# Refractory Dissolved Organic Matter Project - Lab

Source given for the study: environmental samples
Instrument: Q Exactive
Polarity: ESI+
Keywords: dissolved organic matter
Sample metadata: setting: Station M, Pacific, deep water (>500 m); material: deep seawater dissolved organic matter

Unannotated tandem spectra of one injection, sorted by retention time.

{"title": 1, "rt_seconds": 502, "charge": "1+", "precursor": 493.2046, "mz_array": [161.095, 295.132, 299.126, 313.141, 323.163, 327.121, 341.138, 351.158, 355.154, 369.133, 369.170, 383.148, 383.186, 401.159, 433.179, 461.171, 479.998, 493.201], "intensity_array": [1.1, 1.2, 1.1, 1.5, 1.4, 1.1, 1.8, 1.1, 1.3, 1.3, 1.2, 1.2, 1.4, 1.4, 2.0, 2.9, 1.6, 100.0]}

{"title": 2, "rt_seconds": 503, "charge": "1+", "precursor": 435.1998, "mz_array": [255.138, 269.116, 283.132, 297.147, 301.142, 311.126, 315.158, 325.142, 329.137, 329.174, 343.153, 343.190, 357.170, 361.164, 375.179, 385.163, 403.173, 435.203], "intensity_array": [3.1, 3.3, 5.6, 6.4, 4.1, 4.2, 7.7, 6.2, 4.6, 4.1, 10.1, 3.8, 5.7, 3.7, 6.7, 3.6, 7.4, 100.0]}

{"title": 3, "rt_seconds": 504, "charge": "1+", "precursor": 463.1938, "mz_array": [283.131, 297.147, 301.143, 311.164, 325.144, 325.180, 343.154, 343.191, 353.137, 353.175, 371.150, 371.186, 385.203, 403.171, 403.222, 419.197, 431.162, 463.189], "intensity_array": [1.3, 1.3, 1.0, 1.0, 1.4, 1.3, 1.6, 1.0, 1.1, 1.6, 2.0, 1.3, 1.1, 1.8, 1.1, 1.2, 1.7, 100.0]}

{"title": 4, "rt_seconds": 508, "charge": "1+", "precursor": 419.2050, "mz_array": [267.136, 281.154, 285.147, 299.127, 299.163, 309.147, 313.142, 313.178, 327.121, 327.157, 341.173, 345.169, 355.153, 359.148, 359.184, 387.140, 387.179, 419.210], "intensity_array": [4.9, 5.6, 6.5, 7.8, 9.6, 6.1, 7.1, 6.4, 6.8, 14.5, 10.4, 5.8, 5.6, 7.9, 11.8, 4.7, 11.4, 100.0]}

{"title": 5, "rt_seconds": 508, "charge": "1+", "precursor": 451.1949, "mz_array": [271.132, 285.112, 299.128, 313.144, 313.180, 317.140, 327.124, 327.159, 331.155, 341.139, 341.175, 359.148, 359.186, 373.165, 373.201, 391.178, 419.163, 451.192], "intensity_array": [2.2, 2.0, 3.3, 3.7, 2.0, 2.2, 2.4, 3.3, 3.7, 3.4, 2.9, 4.0, 3.9, 2.4, 2.4, 2.8, 3.7, 100.0]}

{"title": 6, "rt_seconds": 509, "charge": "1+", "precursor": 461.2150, "mz_array": [195.063, 281.152, 295.137, 309.149, 323.128, 323.165, 337.144, 341.139, 341.175, 351.160, 355.160, 355.188, 369.172, 383.187, 387.180, 401.198, 417.230, 429.192], "intensity_array": [55.8, 37.4, 36.1, 49.0, 39.6, 56.6, 43.1, 46.8, 63.5, 69.5, 36.4, 47.7, 100.0, 77.6, 54.7, 68.4, 55.4, 93.2]}

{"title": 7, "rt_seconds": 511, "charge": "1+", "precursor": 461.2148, "mz_array": [267.137, 281.153, 309.150, 323.129, 323.165, 327.161, 337.145, 341.140, 341.176, 351.161, 355.159, 355.192, 369.172, 383.187, 387.182, 401.198, 417.230, 429.190], "intensity_array": [43.0, 46.2, 54.4, 52.2, 60.7, 53.5, 45.2, 66.5, 75.5, 77.1, 50.9, 48.1, 86.7, 77.3, 50.7, 100.0, 48.5, 96.9]}

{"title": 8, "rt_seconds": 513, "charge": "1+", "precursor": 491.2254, "mz_array": [245.116, 297.147, 321.146, 325.142, 339.158, 353.174, 357.169, 363.157, 367.153, 371.186, 381.170, 399.180, 413.196, 417.190, 431.210, 441.190, 459.201, 480.001], "intensity_array": [30.7, 34.2, 37.2, 42.9, 52.5, 65.6, 31.9, 30.1, 44.8, 39.2, 52.8, 67.6, 40.4, 40.3, 56.3, 31.0, 100.0, 33.7]}

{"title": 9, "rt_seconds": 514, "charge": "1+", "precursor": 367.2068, "mz_array": [275.126, 279.138, 307.133, 307.168, 367.205], "intensity_array": [0.6, 0.5, 1.0, 0.7, 100.0]}

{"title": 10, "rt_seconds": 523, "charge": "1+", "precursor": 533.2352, "mz_array": [205.121, 229.120, 269.152, 293.151, 353.137, 363.157, 381.168, 409.197, 413.192, 441.191, 459.198, 473.215, 489.246, 501.207, 515.227, 527.995, 529.002, 533.237], "intensity_array": [0.8, 1.0, 0.9, 0.9, 0.9, 0.8, 1.1, 0.9, 0.9, 0.8, 1.0, 1.1, 1.7, 4.3, 1.1, 2.0, 1.6, 100.0]}

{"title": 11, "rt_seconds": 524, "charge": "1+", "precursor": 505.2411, "mz_array": [56.025, 317.136, 325.142, 353.175, 367.153, 367.190, 381.170, 385.201, 413.196, 427.209, 431.206, 445.181, 445.229, 461.214, 473.175, 473.226, 487.234, 505.238], "intensity_array": [1.8, 2.0, 1.9, 1.9, 1.8, 1.9, 2.2, 2.0, 2.5, 1.9, 2.5, 2.0, 2.5, 2.2, 2.8, 3.8, 2.1, 100.0]}

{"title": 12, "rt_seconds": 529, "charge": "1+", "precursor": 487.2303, "mz_array": [293.153, 307.133, 335.165, 349.180, 353.177, 363.156, 363.191, 367.154, 367.192, 377.175, 391.191, 395.183, 409.199, 427.214, 443.245, 455.206, 469.225, 479.998], "intensity_array": [46.6, 44.3, 69.4, 68.1, 51.1, 51.7, 49.4, 44.3, 68.7, 43.4, 42.5, 66.0, 68.3, 85.8, 60.9, 100.0, 44.8, 57.7]}

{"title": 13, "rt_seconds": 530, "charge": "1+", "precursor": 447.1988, "mz_array": [295.132, 309.148, 323.164, 327.159, 327.196, 337.142, 341.174, 355.157, 355.188, 369.174, 369.206, 373.202, 387.179, 387.217, 403.208, 415.169, 415.219, 447.196], "intensity_array": [1.0, 1.1, 1.0, 2.1, 1.2, 1.2, 1.3, 1.9, 2.0, 1.2, 1.3, 1.3, 2.2, 1.4, 1.9, 1.9, 1.6, 100.0]}

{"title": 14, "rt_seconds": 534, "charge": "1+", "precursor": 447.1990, "mz_array": [235.094, 295.134, 309.151, 313.142, 323.163, 327.158, 337.179, 341.174, 355.154, 355.187, 369.168, 369.207, 387.180, 387.219, 397.202, 415.168, 415.219, 447.195], "intensity_array": [4.9, 2.4, 2.0, 2.0, 2.1, 2.7, 2.8, 2.0, 3.8, 3.3, 2.4, 2.1, 3.9, 2.8, 2.1, 3.6, 2.4, 100.0]}

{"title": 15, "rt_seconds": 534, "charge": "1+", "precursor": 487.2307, "mz_array": [307.166, 335.162, 349.179, 353.173, 363.157, 367.151, 367.190, 377.177, 381.169, 381.207, 395.187, 395.222, 409.198, 427.212, 443.244, 455.206, 479.998, 487.237], "intensity_array": [1.7, 2.2, 2.2, 1.7, 1.7, 1.6, 2.6, 2.0, 1.7, 2.0, 2.5, 1.5, 2.2, 2.9, 2.2, 3.7, 1.6, 100.0]}

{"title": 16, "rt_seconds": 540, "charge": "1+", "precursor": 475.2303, "mz_array": [295.168, 297.147, 309.147, 323.126, 323.164, 337.178, 341.173, 351.158, 355.189, 365.173, 369.168, 383.184, 397.200, 397.239, 401.196, 415.213, 431.240, 443.205], "intensity_array": [35.6, 40.7, 43.1, 33.9, 43.8, 78.7, 47.9, 50.6, 51.4, 78.0, 39.1, 71.1, 32.6, 40.1, 35.6, 58.7, 40.3, 100.0]}

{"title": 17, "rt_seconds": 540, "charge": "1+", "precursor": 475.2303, "mz_array": [281.156, 323.165, 337.144, 337.182, 341.176, 351.161, 355.155, 355.191, 365.175, 369.169, 369.208, 383.186, 383.224, 397.199, 401.193, 415.213, 425.193, 443.206], "intensity_array": [38.0, 52.5, 37.2, 46.7, 40.4, 42.4, 38.2, 54.8, 52.1, 40.6, 38.5, 85.6, 44.2, 58.6, 43.7, 36.4, 41.2, 100.0]}

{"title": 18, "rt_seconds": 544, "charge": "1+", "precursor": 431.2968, "mz_array": [279.137, 293.152, 297.148, 311.163, 321.148, 325.142, 325.179, 339.158, 339.195, 353.174, 353.211, 357.173, 357.204, 371.184, 371.221, 399.178, 399.225, 431.296], "intensity_array": [0.8, 0.8, 1.0, 1.4, 1.2, 0.9, 1.4, 2.1, 1.4, 1.5, 1.3, 0.9, 0.9, 2.2, 1.3, 1.4, 0.8, 100.0]}

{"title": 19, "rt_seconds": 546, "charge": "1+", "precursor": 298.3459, "mz_array": [297.066, 298.076, 298.134, 298.187, 298.253, 298.287, 298.304, 298.318, 298.346], "intensity_array": [1.2, 43.6, 2.9, 1.2, 0.7, 0.8, 1.6, 1.9, 100.0]}

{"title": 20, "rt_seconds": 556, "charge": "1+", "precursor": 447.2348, "mz_array": [255.137, 281.153, 299.164, 309.149, 309.183, 313.179, 323.164, 327.195, 337.178, 341.173, 351.196, 355.153, 355.190, 369.208, 373.205, 387.220, 415.212, 431.996], "intensity_array": [43.5, 49.5, 40.5, 49.4, 54.9, 48.3, 68.6, 67.1, 71.8, 54.1, 38.6, 46.1, 100.0, 64.3, 65.1, 88.3, 81.7, 49.9]}

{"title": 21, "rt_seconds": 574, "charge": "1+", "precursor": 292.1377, "mz_array": [232.115, 260.110, 292.136], "intensity_array": [2.5, 70.6, 100.0]}

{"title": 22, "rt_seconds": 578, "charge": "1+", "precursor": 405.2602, "mz_array": [229.121, 257.153, 267.136, 271.169, 281.154, 285.184, 295.168, 299.164, 313.144, 313.180, 327.161, 327.195, 331.191, 341.176, 345.179, 345.206, 355.191, 373.201], "intensity_array": [47.6, 47.9, 45.2, 49.5, 47.5, 45.5, 51.0, 45.3, 49.7, 70.1, 41.7, 73.1, 44.8, 59.9, 46.3, 60.3, 65.4, 100.0]}

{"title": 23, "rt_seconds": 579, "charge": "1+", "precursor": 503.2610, "mz_array": [55.914, 55.918, 95.085, 142.023, 149.057, 179.106, 195.063, 222.086, 223.093, 231.135, 303.155, 336.155, 351.198, 393.208, 429.227, 443.242, 471.232, 503.265], "intensity_array": [1.6, 5.6, 1.0, 1.0, 2.5, 0.9, 1.2, 2.5, 17.5, 3.3, 15.5, 1.0, 0.9, 1.3, 0.9, 1.1, 2.3, 100.0]}

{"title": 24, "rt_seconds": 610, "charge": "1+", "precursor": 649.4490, "mz_array": [81.873, 91.043, 106.040, 108.095, 119.960, 139.062, 149.096, 176.076, 183.935, 192.202, 314.902, 414.491, 483.793, 529.774, 532.468, 602.632, 617.310, 649.453], "intensity_array": [4.4, 4.6, 4.5, 6.6, 4.5, 4.6, 5.2, 5.0, 5.4, 4.6, 5.3, 4.8, 4.9, 4.7, 4.4, 4.7, 5.2, 100.0]}

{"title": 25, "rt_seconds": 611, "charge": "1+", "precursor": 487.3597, "mz_array": [486.414, 486.936, 487.138, 487.266, 487.359], "intensity_array": [0.9, 0.8, 0.5, 35.2, 100.0]}

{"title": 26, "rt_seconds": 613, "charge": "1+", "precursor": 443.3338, "mz_array": [442.438, 443.183, 443.247, 443.285, 443.333], "intensity_array": [0.5, 0.7, 16.2, 2.1, 100.0]}

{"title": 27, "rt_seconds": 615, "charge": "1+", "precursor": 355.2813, "mz_array": [355.055, 355.163, 355.198, 355.245, 355.282, 355.359], "intensity_array": [1.0, 0.7, 1.1, 29.7, 100.0, 0.5]}

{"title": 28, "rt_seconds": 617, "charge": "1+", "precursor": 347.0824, "mz_array": [85.000, 125.879, 135.080, 183.002, 185.096, 213.091, 222.892, 241.121, 242.100, 259.171, 287.130, 315.162, 315.197, 315.232, 321.930, 328.915, 336.000, 347.081], "intensity_array": [2.3, 1.6, 1.7, 1.6, 1.8, 1.7, 1.6, 2.2, 1.7, 2.4, 4.0, 2.6, 3.1, 2.6, 1.6, 6.7, 3.5, 100.0]}

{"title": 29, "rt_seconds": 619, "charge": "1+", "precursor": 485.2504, "mz_array": [53.901, 53.917, 53.920, 62.906, 68.973, 137.095, 139.111, 214.255, 314.901, 333.182, 349.268, 365.211, 368.943, 375.232, 399.254, 411.815, 453.264, 480.002], "intensity_array": [100.0, 55.1, 28.9, 13.7, 15.3, 13.8, 18.5, 14.2, 43.1, 13.1, 21.0, 24.4, 14.8, 19.6, 24.6, 13.5, 28.9, 27.2]}

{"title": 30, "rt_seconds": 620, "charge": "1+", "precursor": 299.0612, "mz_array": [50.045, 55.944, 102.849, 119.085, 128.078, 220.085, 225.127, 225.163, 235.837, 239.105, 239.143, 239.178, 239.290, 243.135, 257.155, 281.118, 281.152, 296.770], "intensity_array": [21.3, 18.4, 20.0, 19.8, 21.6, 22.4, 70.8, 58.5, 21.4, 63.3, 98.1, 100.0, 24.1, 22.7, 24.8, 34.4, 33.1, 21.6]}

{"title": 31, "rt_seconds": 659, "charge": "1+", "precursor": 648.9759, "mz_array": [196.995, 276.902, 334.170, 343.034, 349.195, 352.935, 399.074, 413.089, 415.087, 428.112, 430.111, 431.062, 487.124, 489.125, 510.988, 512.987, 541.052, 569.052], "intensity_array": [17.6, 16.1, 17.6, 13.2, 25.6, 18.3, 13.5, 36.6, 18.5, 36.2, 23.3, 24.4, 44.8, 17.7, 50.2, 100.0, 24.7, 18.4]}

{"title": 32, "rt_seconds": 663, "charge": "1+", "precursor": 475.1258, "mz_array": [81.070, 83.085, 97.101, 111.116, 235.075, 261.126, 274.098, 289.121, 291.137, 341.016, 363.174, 379.167, 397.078, 460.083, 475.119], "intensity_array": [3.2, 3.2, 3.3, 3.1, 49.6, 10.0, 16.1, 100.0, 22.7, 33.0, 3.7, 9.1, 7.8, 39.4, 51.2]}

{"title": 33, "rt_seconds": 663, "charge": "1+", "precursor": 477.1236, "mz_array": [53.014, 76.921, 136.820, 235.074, 289.119, 290.125, 291.136, 340.147, 343.013, 367.051, 399.078, 462.093, 477.121], "intensity_array": [4.5, 2.3, 2.3, 72.0, 2.2, 6.4, 40.1, 5.0, 40.4, 3.2, 14.8, 6.5, 100.0]}

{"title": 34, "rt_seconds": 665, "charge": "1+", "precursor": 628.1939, "mz_array": [79.877, 115.083, 152.889, 163.213, 187.799, 237.892, 355.073, 363.852, 370.292, 392.812, 443.502, 583.991], "intensity_array": [49.9, 56.4, 65.0, 63.6, 56.8, 58.8, 67.8, 100.0, 65.3, 61.6, 55.4, 61.7]}

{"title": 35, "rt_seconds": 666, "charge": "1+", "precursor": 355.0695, "mz_array": [73.046, 91.057, 93.036, 109.067, 114.073, 268.978, 285.009, 286.988, 303.020, 304.999, 339.038, 355.070], "intensity_array": [7.8, 100.0, 3.2, 4.1, 29.3, 34.3, 80.3, 26.0, 47.6, 5.2, 3.7, 81.2]}

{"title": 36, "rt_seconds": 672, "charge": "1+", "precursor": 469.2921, "mz_array": [155.143, 315.156, 329.173, 375.322, 391.317, 405.333, 406.337, 469.291], "intensity_array": [5.0, 7.0, 5.1, 100.0, 3.4, 97.6, 3.0, 27.0]}

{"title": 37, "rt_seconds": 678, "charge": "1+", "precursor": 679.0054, "mz_array": [196.995, 198.993, 291.174, 345.030, 372.091, 385.062, 429.105, 441.123, 443.118, 458.141, 459.099, 460.089, 461.092, 515.154, 517.154, 541.018, 543.016, 569.085], "intensity_array": [35.7, 74.5, 23.7, 33.4, 34.8, 18.5, 24.6, 18.2, 33.6, 34.0, 21.6, 19.4, 37.4, 33.0, 54.6, 100.0, 53.2, 24.9]}

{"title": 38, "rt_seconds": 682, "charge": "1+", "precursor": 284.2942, "mz_array": [71.082, 255.118, 269.132, 284.297], "intensity_array": [1.2, 1.4, 4.2, 100.0]}

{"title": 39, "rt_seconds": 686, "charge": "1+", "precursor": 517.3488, "mz_array": [65.045, 68.989, 85.006, 95.048, 127.870, 204.001, 238.921, 245.746, 257.926, 259.129, 374.688, 389.362, 471.949, 481.156, 517.344], "intensity_array": [2.4, 3.0, 2.5, 2.8, 2.8, 2.7, 2.9, 2.6, 3.0, 2.8, 3.3, 2.6, 2.5, 2.7, 100.0]}

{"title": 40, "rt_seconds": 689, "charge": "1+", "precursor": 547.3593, "mz_array": [59.948, 79.017, 158.855, 182.842, 194.140, 195.006, 260.993, 281.293, 309.325, 371.161, 389.176, 513.395, 547.353], "intensity_array": [2.1, 2.3, 2.3, 2.2, 2.2, 2.3, 2.6, 4.4, 5.8, 60.7, 3.9, 2.7, 100.0]}

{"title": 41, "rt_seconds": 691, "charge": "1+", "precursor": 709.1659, "mz_array": [50.933, 61.035, 117.922, 129.908, 139.929, 149.999, 163.083, 464.145, 519.873, 694.145, 709.166], "intensity_array": [0.7, 0.7, 0.8, 0.7, 0.9, 0.7, 0.7, 0.7, 0.7, 1.3, 100.0]}

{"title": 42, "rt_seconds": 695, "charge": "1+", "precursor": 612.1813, "mz_array": [91.057, 114.073, 167.055, 239.094, 240.095, 241.091, 285.009, 287.010, 299.061, 300.062, 301.059, 303.019, 355.069, 356.070, 357.067, 373.079, 375.078, 420.992], "intensity_array": [42.0, 11.5, 27.7, 56.6, 19.2, 25.7, 20.6, 15.0, 40.3, 17.7, 34.5, 12.5, 63.2, 41.2, 100.0, 11.7, 19.6, 20.9]}

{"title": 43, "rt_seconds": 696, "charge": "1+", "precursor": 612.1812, "mz_array": [91.057, 114.073, 167.055, 239.094, 240.095, 241.091, 285.008, 287.010, 299.061, 300.061, 301.058, 303.020, 355.069, 356.069, 357.067, 373.078, 375.077, 420.992], "intensity_array": [42.5, 12.0, 29.7, 54.0, 17.4, 27.2, 21.1, 13.5, 39.9, 16.8, 30.2, 13.0, 57.8, 39.5, 100.0, 12.7, 19.3, 17.7]}

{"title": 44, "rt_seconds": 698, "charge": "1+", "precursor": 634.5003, "mz_array": [266.171, 281.171, 371.161, 376.317, 634.498], "intensity_array": [8.0, 13.1, 2.4, 73.9, 100.0]}

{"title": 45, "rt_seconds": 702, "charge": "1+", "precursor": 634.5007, "mz_array": [94.938, 133.085, 159.063, 182.945, 222.844, 266.172, 281.171, 296.197, 361.393, 376.317, 395.741, 476.348, 509.541, 634.501], "intensity_array": [3.5, 3.5, 3.9, 3.5, 3.8, 9.9, 13.1, 3.6, 3.4, 87.6, 3.6, 3.9, 4.1, 100.0]}

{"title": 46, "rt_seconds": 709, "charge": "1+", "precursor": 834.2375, "mz_array": [91.057, 149.044, 167.055, 225.042, 239.094, 240.095, 241.092, 285.008, 299.061, 300.061, 301.058, 355.068, 356.069, 357.066, 359.027, 360.028, 361.025, 373.078], "intensity_array": [31.1, 20.7, 60.9, 26.3, 100.0, 20.4, 21.9, 25.4, 98.5, 36.9, 44.0, 78.8, 36.6, 65.8, 39.1, 20.6, 33.2, 22.1]}

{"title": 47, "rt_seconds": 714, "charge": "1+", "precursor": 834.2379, "mz_array": [91.057, 149.044, 167.055, 225.042, 239.094, 240.095, 241.091, 285.008, 299.061, 300.061, 301.059, 344.975, 355.069, 356.070, 357.067, 359.027, 360.028, 361.026], "intensity_array": [34.3, 21.6, 64.8, 30.6, 84.3, 22.4, 22.7, 23.1, 100.0, 39.8, 45.9, 18.4, 81.1, 46.2, 60.1, 49.6, 23.2, 32.0]}

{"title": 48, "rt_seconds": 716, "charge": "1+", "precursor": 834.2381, "mz_array": [91.057, 149.044, 167.055, 225.042, 239.094, 240.094, 241.091, 285.009, 299.060, 300.061, 301.058, 355.068, 356.069, 357.066, 359.027, 360.027, 361.025, 373.078], "intensity_array": [26.5, 16.0, 56.3, 25.7, 83.2, 21.1, 20.8, 21.7, 100.0, 33.6, 40.4, 81.3, 40.5, 61.8, 39.9, 20.1, 27.9, 15.3]}

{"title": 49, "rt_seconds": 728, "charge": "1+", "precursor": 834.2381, "mz_array": [91.057, 167.055, 221.084, 225.042, 239.094, 240.095, 241.091, 285.008, 299.061, 300.061, 301.058, 355.069, 356.069, 357.067, 359.028, 360.027, 361.025, 373.079], "intensity_array": [27.2, 60.4, 16.2, 25.3, 80.6, 21.8, 17.3, 18.9, 100.0, 31.5, 41.9, 74.3, 39.6, 58.9, 39.5, 16.1, 28.0, 16.6]}

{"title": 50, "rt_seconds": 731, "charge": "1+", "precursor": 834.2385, "mz_array": [91.057, 149.045, 167.055, 225.042, 239.094, 240.095, 241.091, 285.008, 299.061, 300.062, 301.058, 355.069, 356.069, 357.067, 359.028, 360.028, 361.025, 373.079], "intensity_array": [26.7, 18.6, 61.6, 28.2, 90.6, 23.5, 23.4, 20.5, 100.0, 38.4, 47.0, 89.4, 41.0, 57.2, 43.8, 20.7, 29.4, 20.1]}

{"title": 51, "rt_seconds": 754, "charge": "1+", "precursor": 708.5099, "mz_array": [55.029, 439.200, 495.264, 551.326, 607.386], "intensity_array": [5.1, 12.5, 100.0, 74.3, 18.7]}

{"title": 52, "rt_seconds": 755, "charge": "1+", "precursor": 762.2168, "mz_array": [91.057, 167.055, 169.052, 239.095, 240.095, 241.091, 299.061, 300.061, 301.058, 302.059, 303.057, 357.068, 359.028, 360.027, 361.026, 362.025, 363.022, 417.033], "intensity_array": [34.1, 60.8, 25.6, 37.2, 21.3, 27.0, 72.9, 53.5, 100.0, 30.3, 21.5, 20.5, 30.3, 33.2, 66.7, 27.5, 26.6, 20.6]}

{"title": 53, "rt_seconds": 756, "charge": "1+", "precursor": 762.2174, "mz_array": [91.057, 149.045, 167.055, 168.054, 169.051, 239.094, 241.091, 299.060, 300.061, 301.058, 302.059, 357.066, 359.029, 360.028, 361.024, 362.024, 363.023, 417.033], "intensity_array": [38.1, 20.0, 69.5, 20.5, 25.8, 39.0, 29.4, 79.6, 60.8, 100.0, 23.5, 23.1, 30.3, 33.7, 74.5, 26.7, 22.8, 23.9]}

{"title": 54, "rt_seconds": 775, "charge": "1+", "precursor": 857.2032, "mz_array": [60.042, 76.059, 80.070, 102.073, 104.006, 160.088, 195.776, 197.109, 245.214, 309.689, 424.951, 512.829, 636.897, 857.202], "intensity_array": [1.9, 2.0, 1.8, 2.0, 1.9, 1.8, 1.9, 3.0, 1.8, 1.8, 2.0, 2.1, 2.0, 100.0]}

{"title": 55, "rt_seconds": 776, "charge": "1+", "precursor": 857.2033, "mz_array": [83.954, 95.132, 112.058, 149.856, 244.995, 289.892, 342.352, 453.439, 857.202], "intensity_array": [1.1, 3.0, 0.9, 0.9, 1.0, 1.1, 1.0, 0.9, 100.0]}

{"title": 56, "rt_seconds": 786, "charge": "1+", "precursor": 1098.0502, "mz_array": [81.968, 108.924, 125.053, 152.850, 218.988, 347.658, 369.074, 521.734, 532.678, 549.255, 559.514, 560.519, 561.521, 571.043, 789.625, 875.776, 954.570, 1028.006], "intensity_array": [6.5, 10.6, 6.6, 7.7, 6.6, 7.0, 6.7, 6.6, 6.9, 6.7, 54.8, 100.0, 51.3, 6.9, 9.8, 7.7, 6.7, 8.2]}

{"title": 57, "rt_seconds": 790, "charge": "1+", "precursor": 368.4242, "mz_array": [325.195, 368.424], "intensity_array": [0.7, 100.0]}

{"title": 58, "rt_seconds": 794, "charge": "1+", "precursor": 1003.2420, "mz_array": [53.006, 55.076, 66.038, 129.127, 136.038, 164.994, 180.118, 191.987, 275.852, 278.016, 287.204, 418.382, 471.882, 676.363, 750.938, 972.719, 1003.238], "intensity_array": [13.8, 12.2, 17.5, 15.8, 14.2, 14.4, 17.2, 16.3, 14.4, 14.4, 15.7, 14.0, 13.6, 14.1, 13.9, 17.1, 100.0]}

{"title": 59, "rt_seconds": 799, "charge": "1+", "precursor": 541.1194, "mz_array": [52.083, 57.077, 60.981, 62.016, 69.053, 70.988, 83.876, 106.952, 142.023, 165.059, 205.828, 219.810, 248.773, 256.264, 270.148, 337.140, 368.332, 541.118], "intensity_array": [2.7, 2.6, 2.8, 2.4, 3.2, 3.0, 3.1, 2.8, 3.1, 3.4, 3.4, 3.3, 3.4, 9.5, 3.5, 5.5, 3.7, 100.0]}

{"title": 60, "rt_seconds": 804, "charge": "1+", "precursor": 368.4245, "mz_array": [368.061, 368.146, 368.248, 368.333, 368.388, 368.423], "intensity_array": [0.7, 0.9, 13.0, 10.5, 4.7, 100.0]}
